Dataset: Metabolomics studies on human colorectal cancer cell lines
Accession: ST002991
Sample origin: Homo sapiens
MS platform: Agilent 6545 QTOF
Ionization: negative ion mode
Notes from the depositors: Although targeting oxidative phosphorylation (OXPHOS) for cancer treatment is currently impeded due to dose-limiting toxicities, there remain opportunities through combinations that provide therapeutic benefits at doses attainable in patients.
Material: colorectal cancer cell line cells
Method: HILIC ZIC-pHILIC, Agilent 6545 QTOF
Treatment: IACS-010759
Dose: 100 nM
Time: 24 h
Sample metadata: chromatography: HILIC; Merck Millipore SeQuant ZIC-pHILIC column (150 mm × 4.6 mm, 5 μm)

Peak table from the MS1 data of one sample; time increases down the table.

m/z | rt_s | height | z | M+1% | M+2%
359.065 | 1024 | 5.2e3 | - | - | -
337.082 | 1024 | 4.3e3 | - | - | -
526.111 | 1024 | 2.8e3 | - | - | -
550.061 | 1024 | 2.1e3 | - | - | -
527.097 | 1025 | 4.1e3 | - | - | -
193.035 | 1025 | 3.8e3 | - | - | -
130.064 | 1025 | 2.7e3 | - | - | -
314.115 | 1026 | 9.0e3 | - | - | -
718.113 | 1026 | 2.1e3 | - | - | -
336.099 | 1026 | 4.5e3 | - | - | -
131.035 | 1026 | 4.0e3 | - | - | -
292.133 | 1026 | 2.9e3 | - | - | -
695.146 | 1026 | 2.2e3 | - | - | -
336.078 | 1027 | 8.6e3 | - | - | -
494.992 | 1027 | 2.3e3 | - | - | -
329.091 | 1027 | 2.2e3 | - | - | -
291.130 | 1028 | 7.7e3 | - | - | -
276.062 | 1028 | 2.5e3 | - | - | -
146.025 | 1028 | 6.8e3 | - | - | -
357.076 | 1028 | 4.2e3 | - | - | -
143.046 | 1028 | 2.5e3 | - | - | -
335.116 | 1028 | 2.4e3 | - | - | -
504.129 | 1029 | 4.8e3 | 1 | 27 | -
207.036 | 1029 | 4.2e3 | - | - | -
358.060 | 1029 | 3.5e3 | - | - | -
327.128 | 1030 | 3.8e3 | - | - | -
288.095 | 1030 | 3.2e3 | - | - | -
357.098 | 1030 | 2.1e3 | - | - | -
288.075 | 1030 | 6.5e3 | - | - | -
101.084 | 1030 | 4.8e3 | - | - | -
291.152 | 1030 | 4.0e3 | - | - | -
315.023 | 1030 | 3.4e3 | - | - | -
418.098 | 1030 | 2.2e3 | - | - | -
153.982 | 1030 | 2.2e3 | - | - | -
483.076 | 1031 | 2.8e3 | - | - | -
108.026 | 1032 | 6.2e3 | - | - | -
344.980 | 1032 | 5.2e3 | - | - | -
335.093 | 1032 | 4.9e3 | - | - | -
86.025 | 1032 | 3.2e3 | - | - | -
82.030 | 1032 | 2.3e3 | - | - | -
